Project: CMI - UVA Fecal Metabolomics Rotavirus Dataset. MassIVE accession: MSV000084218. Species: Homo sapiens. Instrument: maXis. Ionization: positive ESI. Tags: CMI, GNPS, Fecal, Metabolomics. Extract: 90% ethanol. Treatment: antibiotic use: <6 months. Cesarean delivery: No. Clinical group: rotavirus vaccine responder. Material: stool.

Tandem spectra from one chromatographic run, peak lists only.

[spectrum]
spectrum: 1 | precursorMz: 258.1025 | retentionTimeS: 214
Ion m/z  abundance [%]
77.039  6
105.034  48
106.037  11
117.091  12
118.097  5
124.047  6
145.070  5
148.047  4
160.991  8
163.076  100
164.079  58
179.002  15
184.004  3
197.012  15
197.083  14
206.087  11
209.068  3
215.025  25
239.130  4
258.103  17

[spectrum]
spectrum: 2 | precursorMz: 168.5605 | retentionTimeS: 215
Ion m/z  abundance [%]
81.032  5
84.011  6
84.961  5
98.137  4
105.034  100
109.067  8
110.981  6
112.994  9
114.020  5
117.058  7
126.990  5
130.999  4
142.975  5
146.994  5
149.013  5
150.104  5
151.036  5
157.010  3
157.051  10
158.043  6
166.058  14

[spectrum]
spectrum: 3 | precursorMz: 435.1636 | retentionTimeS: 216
Ion m/z  abundance [%]
93.073  2
97.103  7
98.103  2
102.972  2
107.088  3
111.044  2
116.059  3
125.096  3
147.013  2
172.105  3
175.125  3
208.138  2
227.127  7
235.136  3
245.140  11
246.112  2
259.155  2
261.109  2
261.966  2
279.097  2
377.158  2
381.096  2
397.232  3
399.220  3
415.239  5
416.235  2
433.412  2
435.167  100

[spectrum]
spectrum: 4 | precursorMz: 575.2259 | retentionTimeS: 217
Ion m/z  abundance [%]
98.064  5
149.058  5
171.107  5
193.103  4
237.109  4
246.128  5
261.111  58
262.114  7
273.091  4
333.209  5
337.105  100
338.108  14
339.106  6
349.144  5
365.133  12
366.139  6
397.115  6
405.152  5
416.223  5
419.049  5
426.228  6
453.475  5
483.321  5
509.193  6
519.746  4
520.326  4
520.822  5
573.361  5

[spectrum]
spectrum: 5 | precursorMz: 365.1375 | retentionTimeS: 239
Ion m/z  abundance [%]
77.006  5
95.015  6
112.924  4
123.043  10
123.081  5
127.079  5
141.005  8
147.079  5
149.057  6
154.061  5
161.051  6
168.945  5
194.968  5
209.044  6
222.091  8
243.101  5
243.988  5
245.035  5
270.982  5
277.212  7
291.119  5
301.110  5
319.125  5
326.015  4
332.274  5
347.238  5
356.108  5
365.136  100

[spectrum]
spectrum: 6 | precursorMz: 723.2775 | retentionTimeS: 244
Ion m/z  abundance [%]
105.031  4
149.061  4
167.071  4
179.006  3
187.899  3
255.115  3
299.139  3
326.916  4
335.149  3
337.103  17
338.109  3
349.210  3
357.226  4
376.179  3
403.324  3
407.122  3
409.097  7
409.164  100
410.168  13
411.176  6
420.147  4
444.691  3
474.537  4
509.223  3
534.807  4
557.286  5
687.407  3

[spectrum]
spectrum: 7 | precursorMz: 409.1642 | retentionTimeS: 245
Ion m/z  abundance [%]
116.984  6
125.061  7
131.002  6
149.054  9
166.063  8
184.949  6
187.028  6
206.090  7
213.075  6
233.083  10
250.087  7
275.100  7
283.073  6
289.172  6
303.997  6
304.051  9
308.141  6
313.094  9
318.113  8
318.184  9
319.108  7
320.021  8
356.206  8
386.212  7
387.986  7
391.027  6
407.308  8
409.165  100

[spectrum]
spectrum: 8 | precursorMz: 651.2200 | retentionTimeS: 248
Ion m/z  abundance [%]
85.961  6
93.057  7
118.956  7
136.991  6
162.130  5
177.058  7
178.966  9
216.032  5
227.931  10
267.095  6
274.921  6
291.969  6
301.005  5
335.218  12
337.103  100
338.109  20
366.144  6
380.934  6
384.826  6
395.181  6
409.090  7
410.191  6
472.276  6
508.380  6
513.173  7
529.332  6
560.255  6
600.185  6

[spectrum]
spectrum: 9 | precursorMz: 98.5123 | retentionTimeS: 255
Ion m/z  abundance [%]
85.024  24
86.005  15
87.004  100
90.948  8
93.015  6
94.919  7
95.007  15
95.932  14
96.005  36
97.010  10

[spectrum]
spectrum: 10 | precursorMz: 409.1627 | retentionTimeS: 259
Ion m/z  abundance [%]
108.079  6
115.077  9
121.049  9
131.000  5
137.061  9
141.089  6
142.075  6
147.971  9
157.070  7
185.052  8
191.160  7
191.184  11
220.836  9
234.009  6
255.039  6
259.044  7
277.153  6
285.063  8
328.100  7
328.868  7
328.946  6
335.204  7
364.286  8
371.696  6
375.252  8
390.299  7
407.174  6
409.166  100

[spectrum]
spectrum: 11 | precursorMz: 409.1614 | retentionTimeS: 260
Ion m/z  abundance [%]
107.087  19
135.115  20
141.927  14
144.103  19
149.058  21
151.007  12
152.080  15
152.981  13
171.001  12
179.001  10
205.028  12
208.180  19
221.118  12
222.868  11
244.943  19
248.971  21
253.029  11
263.122  12
270.142  15
309.186  11
326.047  13
334.196  10
343.232  12
345.160  10
351.012  11
371.209  15
379.117  17
409.157  100

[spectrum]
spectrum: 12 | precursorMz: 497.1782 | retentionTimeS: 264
Ion m/z  abundance [%]
87.044  7
122.106  8
137.055  7
138.056  9
156.004  11
169.070  7
192.112  8
197.016  7
211.066  9
215.024  7
231.056  9
232.883  7
238.160  7
246.933  8
263.110  6
269.107  6
305.230  9
317.095  8
318.969  9
322.007  7
337.104  12
380.955  7
399.223  7
407.138  8
412.659  7
437.180  7
480.343  7
497.175  100

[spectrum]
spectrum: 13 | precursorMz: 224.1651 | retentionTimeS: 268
Ion m/z  abundance [%]
84.960  8
105.033  11
105.049  8
120.915  8
123.010  7
134.093  11
136.076  38
141.978  7
146.998  15
149.029  12
161.968  11
166.083  9
167.084  12
168.977  7
196.132  14
206.155  58
224.166  100

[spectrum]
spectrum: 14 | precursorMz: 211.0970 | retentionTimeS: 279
Ion m/z  abundance [%]
86.098  11
86.990  8
105.034  58
107.086  12
108.991  11
126.995  9
127.080  13
149.058  100
150.067  21
150.099  12
155.035  10
159.116  10
195.134  6
206.035  8
207.054  9
208.856  5

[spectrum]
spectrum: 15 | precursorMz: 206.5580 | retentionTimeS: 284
Ion m/z  abundance [%]
80.007  4
82.037  5
82.959  3
105.032  100
106.036  4
143.996  3
160.995  12
179.004  34
179.972  4
180.006  3
197.015  16
204.056  5

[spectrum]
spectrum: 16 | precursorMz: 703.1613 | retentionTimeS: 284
Ion m/z  abundance [%]
105.034  5
149.061  17
160.992  21
179.002  19
197.013  18
215.023  19
249.046  6
267.055  8
285.064  7
371.081  4
389.048  15
390.049  3
391.044  4
407.058  100
408.061  18
409.053  24
410.061  4

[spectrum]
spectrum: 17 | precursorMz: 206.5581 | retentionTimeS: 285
Ion m/z  abundance [%]
77.037  25
81.034  18
96.051  7
105.033  100
106.035  20
129.048  7
160.994  11
165.110  9
179.003  10
180.004  4
195.051  10
197.017  10
198.014  4

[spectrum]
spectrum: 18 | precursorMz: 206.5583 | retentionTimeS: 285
Ion m/z  abundance [%]
77.038  4
81.030  6
95.048  5
105.033  100
106.035  4
117.005  5
118.946  6
119.048  4
120.907  5
131.004  4
148.084  4
151.126  5
160.989  9
161.038  4
165.094  5
170.999  5
179.003  12
195.049  6
196.058  5
197.014  23
198.016  4
204.017  5
204.055  21
204.095  5

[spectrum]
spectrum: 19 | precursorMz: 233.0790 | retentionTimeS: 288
Ion m/z  abundance [%]
95.080  8
101.986  6
105.034  9
130.077  6
167.007  9
170.972  9
173.159  7
175.151  9
179.015  6
189.188  8
191.173  21
199.048  5
210.993  5
214.185  8
215.026  5
233.080  100

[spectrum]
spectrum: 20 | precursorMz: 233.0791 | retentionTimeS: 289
Ion m/z  abundance [%]
84.958  5
85.101  7
105.035  8
109.104  6
127.066  5
133.107  9
143.998  7
154.964  5
168.940  6
172.048  7
173.152  17
177.062  5
190.988  7
191.168  16
193.959  7
196.144  6
197.017  11
204.140  5
215.021  5
220.138  6
224.106  8
233.081  100

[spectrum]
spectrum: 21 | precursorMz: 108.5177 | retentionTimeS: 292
Ion m/z  abundance [%]
82.996  13
87.004  100
96.008  53

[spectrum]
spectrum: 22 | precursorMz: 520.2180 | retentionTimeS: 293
Ion m/z  abundance [%]
105.033  26
114.065  4
149.060  100
150.062  6
151.071  4
168.173  4
193.090  18
293.075  3
293.103  6
294.126  4
337.121  5
338.142  3
386.473  3
390.131  3

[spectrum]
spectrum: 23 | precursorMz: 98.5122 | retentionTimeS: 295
Ion m/z  abundance [%]
87.005  100
88.005  15
88.024  19
95.011  24
96.010  43

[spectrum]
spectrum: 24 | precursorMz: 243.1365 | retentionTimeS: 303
Ion m/z  abundance [%]
84.958  13
97.968  14
99.082  12
105.032  33
107.069  13
107.087  12
121.000  17
129.006  16
141.961  14
149.916  12
153.006  7
154.996  17
155.077  6
157.016  21
159.970  29
160.982  13
168.002  13
182.099  19
191.024  13
191.148  16
192.184  15
195.066  19
197.016  12
197.179  11
211.990  14
215.026  20
243.140  100

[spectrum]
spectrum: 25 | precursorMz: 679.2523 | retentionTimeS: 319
Ion m/z  abundance [%]
144.982  4
173.014  4
177.111  5
181.052  5
197.046  3
213.002  4
222.148  5
223.092  4
258.987  3
289.037  4
337.107  100
338.110  21
341.019  3
345.146  4
358.152  5
365.137  44
366.138  13
369.172  4
401.117  4
416.921  4
433.214  5
497.088  4
527.303  5
611.366  4
622.973  4
643.350  4
654.936  4
677.394  4

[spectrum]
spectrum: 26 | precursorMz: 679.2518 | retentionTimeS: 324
Ion m/z  abundance [%]
319.198  4
337.105  60
337.206  4
338.110  18
339.112  4
365.136  100
366.138  21

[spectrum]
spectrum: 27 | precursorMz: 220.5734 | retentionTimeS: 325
Ion m/z  abundance [%]
105.034  100
106.035  4
110.979  3
119.045  4
131.976  5
134.948  4
146.072  5
147.109  4
147.982  5
160.987  11
162.975  4
163.077  6
164.006  5
164.056  6
165.981  4
166.964  5
167.967  4
173.082  6
178.998  12
179.999  3
194.975  8
197.015  23
201.007  6
211.065  6
213.989  4
215.024  23
216.022  4
219.049  6

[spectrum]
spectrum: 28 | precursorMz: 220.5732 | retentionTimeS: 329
Ion m/z  abundance [%]
81.031  11
85.066  9
95.082  6
96.053  4
105.033  100
135.042  6
136.139  5
136.972  6
143.003  5
148.980  5
149.140  4
160.991  13
165.997  5
169.102  6
179.001  13
180.004  5
182.125  6
193.017  6
195.064  5
197.014  40
200.996  9
204.154  8
208.951  6
209.067  8
212.987  6
215.024  23
217.075  5
218.072  10

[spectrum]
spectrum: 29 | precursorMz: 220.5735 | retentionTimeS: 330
Ion m/z  abundance [%]
77.037  8
105.033  100
106.037  14
109.065  3
112.992  7
116.908  3
127.965  4
160.993  8
161.998  4
163.076  4
179.003  7
194.021  3
197.013  13
209.068  6
215.022  15

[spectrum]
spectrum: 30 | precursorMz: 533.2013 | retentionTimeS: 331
Ion m/z  abundance [%]
89.058  17
95.049  6
105.033  54
121.065  14
133.087  25
149.060  7
163.074  27
164.084  10
165.094  6
166.091  5
177.107  9
178.998  8
197.009  16
206.095  6
215.022  11
247.203  6
261.075  6
301.111  18
362.131  100
363.136  7
364.130  6
377.199  6
381.108  7
399.113  9
416.963  5
417.123  7
427.112  6
503.142  11

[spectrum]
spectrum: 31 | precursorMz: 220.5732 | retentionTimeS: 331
Ion m/z  abundance [%]
77.040  7
81.038  7
96.053  5
105.035  100
106.033  6
107.087  6
122.105  6
122.974  5
128.985  6
134.014  6
135.116  11
136.973  8
137.922  9
142.984  5
148.971  6
151.117  6
160.989  16
163.073  13
167.065  8
169.015  5
179.001  7
179.035  5
197.949  5
204.967  5
207.059  8
209.045  6
215.026  31
218.073  6

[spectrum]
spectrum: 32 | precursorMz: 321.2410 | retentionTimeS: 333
Ion m/z  abundance [%]
81.068  13
97.968  10
98.105  9
123.038  5
130.050  11
142.995  8
152.974  10
161.133  10
163.114  12
176.950  9
200.795  7
215.020  6
218.928  7
227.043  9
233.075  9
243.094  4
244.909  5
263.199  5
281.249  7
287.893  4
319.201  8
319.219  10
321.243  100

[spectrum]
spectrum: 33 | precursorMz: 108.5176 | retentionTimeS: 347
Ion m/z  abundance [%]
83.996  26
87.004  100
87.083  6
92.044  18
95.992  16
96.011  78
97.010  31

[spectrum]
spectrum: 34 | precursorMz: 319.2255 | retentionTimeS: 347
Ion m/z  abundance [%]
89.044  7
89.059  11
95.086  4
105.028  3
116.961  6
119.084  6
127.148  5
133.086  9
143.001  7
149.057  5
149.136  3
151.097  5
152.106  5
166.171  4
176.113  5
183.033  6
219.057  5
247.156  5
257.207  3
285.242  4
292.093  6
295.762  3
317.176  5
319.228  100

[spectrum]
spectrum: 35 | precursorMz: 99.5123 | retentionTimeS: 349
Ion m/z  abundance [%]
87.004  100
88.002  89
97.009  99

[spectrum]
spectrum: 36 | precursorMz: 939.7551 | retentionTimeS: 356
Ion m/z  abundance [%]
321.211  38
322.215  9
339.220  79
340.224  17
345.238  10
357.232  60
358.237  9
375.242  27
376.245  4
639.486  100
640.492  46
641.488  10

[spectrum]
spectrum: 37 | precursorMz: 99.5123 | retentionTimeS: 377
Ion m/z  abundance [%]
83.996  14
87.003  32
88.004  62
97.009  100
98.010  17

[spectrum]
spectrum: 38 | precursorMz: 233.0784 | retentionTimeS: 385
Ion m/z  abundance [%]
120.948  8
133.969  10
146.993  10
156.887  8
157.016  7
181.035  11
204.882  6
221.152  16
233.078  100

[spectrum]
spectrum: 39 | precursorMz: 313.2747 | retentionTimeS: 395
Ion m/z  abundance [%]
81.069  7
83.084  10
85.100  6
95.082  8
97.101  6
105.032  13
109.100  8
111.115  4
113.131  7
117.089  4
123.115  4
124.840  3
125.058  3
131.105  3
137.132  4
139.110  3
145.131  4
149.009  3
149.060  38
166.081  4
178.956  3
211.792  3
237.222  6
239.244  6
256.258  4
288.076  3
311.264  6
313.277  100

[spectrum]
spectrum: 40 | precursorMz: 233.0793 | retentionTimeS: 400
Ion m/z  abundance [%]
81.070  26
91.940  17
94.943  10
95.083  22
104.953  23
116.962  13
126.139  12
126.957  15
129.978  12
133.975  10
140.949  15
141.982  15
142.978  15
145.973  23
149.945  37
150.955  12
150.973  18
151.939  25
154.989  10
156.980  23
157.950  11
163.990  19
174.960  18
184.995  10
187.005  53
187.993  23
190.003  57
233.081  100

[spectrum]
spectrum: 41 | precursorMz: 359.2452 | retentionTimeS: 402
Ion m/z  abundance [%]
81.069  62
83.086  40
85.101  96
95.084  60
97.100  63
105.033  73
109.100  92
133.001  38
137.137  50
142.026  33
162.036  53
163.076  68
165.166  34
166.982  74
168.980  37
189.011  97
222.003  37
223.014  48
225.005  38
233.027  47
239.242  44
241.020  55
243.018  51
247.055  38
313.277  100
314.295  50
328.207  38
357.150  48

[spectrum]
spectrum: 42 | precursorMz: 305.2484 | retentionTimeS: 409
Ion m/z  abundance [%]
81.068  18
91.053  24
95.084  11
105.068  16
121.103  11
123.116  24
147.120  27
149.096  13
151.148  14
162.099  17
167.109  24
171.119  12
175.114  12
187.152  11
191.181  17
193.121  28
196.139  12
221.155  15
237.020  10
237.899  11
244.242  15
249.189  9
260.214  14
270.140  13
287.232  18
288.247  10
303.200  11
305.250  100

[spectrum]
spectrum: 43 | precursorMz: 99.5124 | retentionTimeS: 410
Ion m/z  abundance [%]
78.997  13
79.997  13
86.999  8
88.004  55
88.074  3
96.008  10
97.010  100
98.010  33

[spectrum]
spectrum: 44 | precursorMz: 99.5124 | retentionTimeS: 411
Ion m/z  abundance [%]
78.999  11
84.946  6
88.005  31
89.001  9
97.009  100
97.959  4
98.008  16

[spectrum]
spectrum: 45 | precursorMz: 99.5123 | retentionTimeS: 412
Ion m/z  abundance [%]
78.996  19
88.005  42
92.943  10
96.006  16
97.010  100
98.008  62

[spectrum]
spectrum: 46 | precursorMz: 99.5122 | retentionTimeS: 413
Ion m/z  abundance [%]
79.000  15
84.946  9
88.005  45
89.004  10
97.010  100
98.007  30

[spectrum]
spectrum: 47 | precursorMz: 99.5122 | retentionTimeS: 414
Ion m/z  abundance [%]
83.997  7
87.003  8
88.004  67
97.009  100
98.006  33

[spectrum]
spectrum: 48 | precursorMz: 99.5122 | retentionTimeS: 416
Ion m/z  abundance [%]
78.998  15
88.004  40
89.000  9
93.003  10
97.009  100
98.008  17

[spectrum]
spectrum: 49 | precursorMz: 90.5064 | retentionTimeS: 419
Ion m/z  abundance [%]
88.004  100
89.002  15

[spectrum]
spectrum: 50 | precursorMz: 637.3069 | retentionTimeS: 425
Ion m/z  abundance [%]
76.999  4
83.052  8
91.055  5
116.066  4
117.069  5
133.100  5
147.116  27
148.120  5
159.081  5
163.016  13
179.184  4
187.015  4
227.049  10
239.049  15
260.993  12
307.018  8
337.022  81
338.028  7
393.050  5
393.090  16
394.085  6
469.116  9
470.122  10
525.178  13
581.182  8
581.240  80
582.249  32
637.311  100

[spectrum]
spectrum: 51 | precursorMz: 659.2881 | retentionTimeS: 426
Ion m/z  abundance [%]
101.058  5
133.101  4
149.063  4
153.039  4
165.072  5
185.012  4
211.093  4
266.002  5
266.195  4
293.140  4
312.305  4
338.003  4
338.101  4
348.744  4
363.184  5
371.651  5
389.008  4
391.170  6
393.085  7
396.054  5
441.828  4
470.374  5
512.961  6
601.298  4
639.314  5
657.456  14
657.528  5
659.292  100
